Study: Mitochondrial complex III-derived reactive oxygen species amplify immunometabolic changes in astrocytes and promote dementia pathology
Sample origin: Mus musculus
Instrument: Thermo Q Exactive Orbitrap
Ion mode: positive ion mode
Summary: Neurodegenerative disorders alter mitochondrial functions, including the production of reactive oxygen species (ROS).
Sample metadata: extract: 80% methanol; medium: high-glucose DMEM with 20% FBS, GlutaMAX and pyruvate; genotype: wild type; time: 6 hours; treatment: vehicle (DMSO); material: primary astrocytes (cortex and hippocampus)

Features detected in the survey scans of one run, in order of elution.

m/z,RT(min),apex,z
85.076,0.26,5.3e5,-
119.082,0.26,6.0e4,-
83.058,0.52,3.9e4,-
197.001,0.61,2.1e5,-
166.108,0.61,8.1e4,-
238.027,0.61,4.1e4,-
96.055,1.04,3.9e4,-
207.124,1.06,5.4e5,-
128.082,1.06,5.4e5,-
192.124,1.06,5.2e5,-
232.119,1.06,5.1e5,-
123.066,1.06,5.1e5,-
148.087,1.06,5.0e5,-
116.082,1.06,4.9e5,-
205.108,1.06,4.9e5,-
156.077,1.06,4.8e5,-
204.124,1.06,4.7e5,-
142.097,1.06,4.7e5,-
138.066,1.06,4.7e5,-
176.093,1.06,4.6e5,-
195.124,1.06,4.5e5,-
234.135,1.06,4.5e5,-
191.093,1.06,4.5e5,-
141.077,1.06,4.4e5,-
229.119,1.06,4.4e5,-
153.113,1.06,4.4e5,-
188.093,1.06,4.3e5,-
184.108,1.06,4.2e5,-
128.118,1.06,4.2e5,-
222.135,1.06,4.2e5,-
223.119,1.06,4.1e5,-
183.124,1.06,4.1e5,-
144.113,1.06,4.1e5,-
182.092,1.06,4.1e5,-
178.097,1.06,4.0e5,-
209.103,1.06,4.0e5,-
233.114,1.06,4.0e5,-
216.124,1.06,3.9e5,-
259.130,1.06,3.9e5,-
197.103,1.06,3.9e5,-
218.103,1.06,3.8e5,-
189.113,1.06,3.8e5,-
247.130,1.06,3.8e5,-
129.102,1.06,3.7e5,-
164.082,1.06,3.7e5,-
231.135,1.06,3.7e5,-
250.130,1.06,3.6e5,-
236.114,1.06,3.6e5,-
235.130,1.06,3.6e5,-
114.066,1.06,3.6e5,-
115.123,1.06,3.5e5,-
166.109,1.06,3.4e5,-
174.077,1.06,3.3e5,-
243.135,1.06,3.3e5,-
153.077,1.06,3.2e5,-
157.097,1.06,3.2e5,-
161.082,1.06,3.2e5,-
238.130,1.06,3.2e5,-
195.088,1.06,3.1e5,-
143.081,1.06,3.1e5,-
117.066,1.06,3.1e5,-
172.108,1.06,3.1e5,-
211.119,1.06,3.1e5,-
246.135,1.06,3.1e5,-
245.114,1.06,3.0e5,-
248.114,1.06,3.0e5,-
140.118,1.06,3.0e5,-
196.119,1.06,3.0e5,-
158.092,1.06,2.9e5,-
134.071,1.06,2.9e5,-
114.102,1.06,2.9e5,-
205.119,1.06,2.9e5,-
156.113,1.06,2.9e5,-
180.088,1.06,2.9e5,-
261.146,1.06,2.9e5,-
219.124,1.06,2.8e5,-
100.087,1.06,2.8e5,-
155.081,1.06,2.8e5,-
256.130,1.06,2.8e5,-
180.113,1.06,2.7e5,-
187.098,1.06,2.6e5,-
196.108,1.06,2.6e5,-
215.104,1.06,2.6e5,-
203.104,1.06,2.6e5,-
182.103,1.06,2.5e5,-
152.118,1.06,2.5e5,-
183.087,1.06,2.5e5,-
225.134,1.06,2.5e5,-
168.077,1.06,2.5e5,-
162.102,1.06,2.5e5,-
221.103,1.06,2.5e5,-
150.066,1.06,2.4e5,-
191.129,1.06,2.4e5,-
167.129,1.06,2.4e5,-
235.119,1.06,2.4e5,-
210.135,1.06,2.4e5,-
113.082,1.06,2.4e5,-
214.108,1.06,2.4e5,-
221.114,1.06,2.3e5,-
192.088,1.06,2.3e5,-
198.124,1.06,2.3e5,-
141.102,1.06,2.3e5,-
179.129,1.06,2.2e5,-
219.135,1.06,2.2e5,-
125.107,1.06,2.2e5,-
224.114,1.06,2.2e5,-
262.130,1.06,2.2e5,-
142.061,1.06,2.2e5,-
204.088,1.06,2.2e5,-
182.129,1.06,2.2e5,-
271.130,1.06,2.2e5,-
206.140,1.06,2.2e5,-
218.140,1.06,2.2e5,-
87.055,1.06,2.1e5,-
89.071,1.06,2.1e5,-
230.103,1.06,2.1e5,-
144.077,1.06,2.1e5,-
222.098,1.06,2.1e5,-
84.056,1.06,2.1e5,-
241.119,1.06,2.1e5,-
135.066,1.06,2.0e5,-
169.097,1.06,2.0e5,-
109.076,1.06,2.0e5,-
244.119,1.06,2.0e5,-
180.124,1.06,1.9e5,-
129.066,1.06,1.9e5,-
141.066,1.06,1.9e5,-
99.092,1.06,1.9e5,-
164.118,1.06,1.9e5,-
185.103,1.06,1.9e5,-
208.108,1.06,1.9e5,-
108.056,1.06,1.8e5,-
127.098,1.06,1.8e5,-
181.072,1.06,1.8e5,-
153.102,1.06,1.7e5,-
177.077,1.06,1.7e5,-
239.114,1.06,1.7e5,-
228.124,1.06,1.7e5,-
213.098,1.06,1.7e5,-
157.108,1.06,1.7e5,-
100.050,1.06,1.7e5,-
170.129,1.06,1.7e5,-
279.156,1.06,1.6e5,-
199.119,1.06,1.6e5,-
248.150,1.06,1.6e5,-
171.087,1.06,1.6e5,-
194.092,1.06,1.6e5,-
123.092,1.06,1.6e5,-
173.082,1.06,1.6e5,-
231.124,1.06,1.6e5,-
186.124,1.06,1.5e5,-
255.135,1.06,1.5e5,-
121.076,1.06,1.5e5,-
152.093,1.06,1.5e5,-
113.107,1.06,1.5e5,-
207.088,1.06,1.5e5,-
217.108,1.06,1.5e5,-
212.114,1.06,1.5e5,-
198.087,1.06,1.4e5,-
201.113,1.06,1.4e5,-
227.104,1.06,1.4e5,-
221.139,1.06,1.4e5,-
200.103,1.06,1.4e5,-
200.093,1.06,1.3e5,-
85.040,1.06,1.3e5,-
124.050,1.06,1.3e5,-
127.061,1.06,1.3e5,-
180.077,1.06,1.2e5,-
127.050,1.06,1.2e5,-
176.082,1.06,1.2e5,-
162.077,1.06,1.1e5,-
99.066,1.06,1.1e5,-
203.093,1.06,1.1e5,-
71.060,1.06,1.1e5,-
249.135,1.06,1.1e5,-
169.072,1.06,1.1e5,-
234.098,1.06,1.1e5,-
159.113,1.06,1.0e5,-
141.113,1.06,1.0e5,-
146.092,1.06,1.0e5,-
150.077,1.06,9.7e4,-
271.166,1.06,9.1e4,-
160.087,1.06,9.1e4,-
272.150,1.06,8.9e4,-
184.144,1.06,8.3e4,-
75.055,1.06,8.1e4,-
132.077,1.06,8.1e4,-
173.092,1.06,7.3e4,-
133.076,1.06,7.1e4,-
128.953,1.58,1.4e5,-
159.076,1.58,1.0e5,-
206.027,1.60,4.3e4,-
385.273,1.69,7.2e4,-
569.384,1.69,6.7e4,-
133.063,1.69,4.3e4,-
569.363,1.71,3.3e5,1
674.462,1.71,1.8e5,1
361.273,1.71,1.7e5,1
413.265,1.71,1.7e5,-
708.511,1.71,1.5e5,-
862.557,1.71,1.4e5,1
604.496,1.71,1.4e5,1
90.064,1.71,1.2e5,-
864.574,1.71,1.2e5,1
860.542,1.71,1.1e5,-
950.634,1.71,8.8e4,-
603.428,1.71,8.4e4,-
387.289,1.71,8.0e4,-
592.459,1.71,7.5e4,-
389.304,1.71,7.1e4,-
736.542,1.71,6.6e4,-
75.607,1.71,6.3e4,-
113.132,1.71,6.1e4,-
454.292,1.71,5.7e4,-
889.577,1.71,5.3e4,1
545.386,1.71,5.2e4,-
884.542,1.71,5.1e4,-
564.428,1.73,5.1e5,1
654.331,1.73,4.7e5,1
492.323,1.73,4.6e5,1
279.159,1.73,3.4e5,1
934.638,1.73,2.3e5,1
475.296,1.73,1.9e5,-
660.555,1.73,1.6e5,-
695.357,1.73,1.1e5,-
828.550,1.73,1.0e5,-
517.391,1.73,9.4e4,-
886.555,1.73,9.2e4,-
90.176,1.73,9.1e4,-
121.028,1.73,8.4e4,-
758.220,1.73,7.2e4,-
429.240,1.73,6.5e4,-
84.395,1.73,4.6e4,-
449.337,1.75,3.6e5,1
436.341,1.75,3.5e5,1
779.576,1.75,1.6e5,-
637.304,1.75,1.3e5,-
818.567,1.75,1.1e5,1
339.289,1.75,9.5e4,-
684.202,1.75,8.0e4,-
536.165,1.75,7.9e4,-
878.568,1.75,7.0e4,-
87.509,1.75,5.4e4,-
856.583,1.77,5.0e5,1
772.583,1.77,4.8e5,-
790.572,1.77,3.7e5,1
90.065,1.77,3.4e5,-
860.613,1.77,3.1e5,1
820.618,1.77,2.7e5,-
884.613,1.77,1.6e5,1
862.629,1.77,1.5e5,1
824.613,1.77,1.4e5,1
438.378,1.77,1.4e5,-
886.627,1.77,1.3e5,-
518.368,1.77,1.2e5,-
570.457,1.77,1.2e5,-
762.504,1.77,1.0e5,-
89.616,1.77,9.1e4,-
533.350,1.77,7.5e4,-
738.541,1.77,7.3e4,-
772.618,1.77,6.6e4,-
157.667,1.77,5.2e4,-
459.386,1.77,5.0e4,-
529.392,1.77,4.7e4,-
858.598,1.79,4.7e5,1
89.953,1.79,3.4e5,-
87.062,1.79,3.1e5,-
822.598,1.79,2.7e5,1
86.949,1.79,2.5e5,-
854.567,1.79,2.4e5,1
84.284,1.79,2.4e5,-
89.840,1.79,2.4e5,-
820.583,1.79,2.4e5,1
882.598,1.79,2.2e5,1
89.617,1.79,2.2e5,-
90.177,1.79,1.8e5,-
526.431,1.79,1.7e5,-
822.634,1.79,1.7e5,1
662.571,1.79,1.7e5,1
87.399,1.79,1.6e5,-
464.373,1.79,1.6e5,-
89.729,1.79,1.3e5,-
723.512,1.79,1.3e5,-
738.506,1.79,1.3e5,1
547.402,1.79,1.3e5,-
89.951,1.79,1.3e5,-
888.569,1.79,1.2e5,-
866.635,1.79,1.2e5,-
424.363,1.79,1.2e5,-
86.727,1.79,1.1e5,-
752.520,1.79,1.1e5,-
87.061,1.79,1.1e5,-
167.034,1.79,1.1e5,-
702.538,1.79,1.0e5,-
81.169,1.79,1.0e5,-
614.483,1.79,1.0e5,-
92.732,1.79,1.0e5,-
87.175,1.79,9.8e4,-
84.057,1.79,9.2e4,-
600.467,1.79,8.5e4,-
554.175,1.79,8.1e4,-
92.956,1.79,7.5e4,-
87.286,1.79,5.6e4,-
140.011,1.79,4.9e4,-
87.173,1.79,4.8e4,-
85.173,1.79,4.1e4,-
542.426,1.79,3.9e4,-
728.521,1.81,5.4e5,1
748.526,1.81,5.2e5,1
81.393,1.81,4.9e5,-
746.604,1.81,4.4e5,1
836.545,1.81,4.1e5,1
84.619,1.81,4.0e5,-
778.537,1.81,4.0e5,1
84.506,1.81,3.4e5,-
718.573,1.81,2.9e5,1
627.533,1.81,2.8e5,-
184.073,1.81,2.1e5,-
81.505,1.81,2.1e5,-
678.506,1.81,2.1e5,1
716.557,1.81,2.1e5,1
482.405,1.81,1.9e5,-
81.392,1.81,1.9e5,-
716.521,1.81,1.8e5,1
448.363,1.81,1.5e5,-
740.557,1.81,1.3e5,-
680.521,1.81,1.2e5,-
84.395,1.81,1.1e5,-
880.583,1.81,1.1e5,1
468.389,1.81,1.1e5,-
556.442,1.81,1.1e5,-
702.505,1.81,9.5e4,1
78.502,1.81,9.2e4,-
84.283,1.81,9.0e4,-
81.504,1.81,8.3e4,-
226.180,1.81,7.9e4,-
85.393,1.81,7.6e4,-
784.512,1.81,5.9e4,-
88.288,1.81,4.1e4,-
744.552,1.83,5.1e5,1
774.598,1.83,4.7e5,1
742.536,1.83,3.7e5,1
838.558,1.83,3.7e5,1
902.574,1.83,3.3e5,1
744.589,1.83,3.1e5,1
773.587,1.83,3.0e5,-
818.603,1.83,3.0e5,1
692.522,1.83,1.7e5,-
821.623,1.83,1.6e5,-
84.618,1.83,1.6e5,-
625.518,1.83,1.4e5,1
728.556,1.83,1.2e5,-
695.540,1.83,1.1e5,-
726.505,1.83,1.0e5,-
354.336,1.83,9.1e4,-
712.526,1.83,8.6e4,-
714.506,1.83,8.5e4,-
834.526,1.83,8.3e4,-
444.379,1.83,6.9e4,-
81.616,1.83,6.8e4,-
772.548,1.83,6.8e4,-
87.397,1.83,5.8e4,-
87.622,1.83,4.0e4,-
452.394,1.83,3.9e4,-
776.555,1.85,4.4e5,1
778.573,1.85,4.3e5,-
81.617,1.85,1.9e5,-
399.250,1.85,1.4e5,-
694.537,1.85,1.4e5,-
326.305,1.85,1.2e5,-
336.325,1.85,1.2e5,-
394.352,1.85,1.2e5,-
887.562,1.85,1.1e5,-
460.269,1.85,1.0e5,-
757.620,1.85,9.9e4,-
87.510,1.85,9.1e4,-
81.729,1.85,8.2e4,-
742.570,1.85,8.2e4,-
350.326,1.85,7.9e4,-
199.169,1.85,6.4e4,-
196.008,1.85,4.7e4,-
192.864,1.85,4.0e4,-
432.238,1.87,5.3e5,1
415.211,1.87,5.0e5,-
729.589,1.87,4.4e5,1
812.545,1.87,3.8e5,1
486.345,1.87,2.1e5,1
811.666,1.87,1.5e5,-
876.558,1.87,1.5e5,1
566.302,1.87,1.5e5,-
810.524,1.87,1.3e5,-
628.537,1.87,1.3e5,-
352.320,1.87,1.2e5,-
818.637,1.87,1.2e5,-
690.505,1.87,1.1e5,-
816.588,1.87,1.1e5,-
868.650,1.87,8.9e4,-
371.352,1.87,8.8e4,-
412.389,1.87,8.6e4,-
599.503,1.87,7.7e4,-
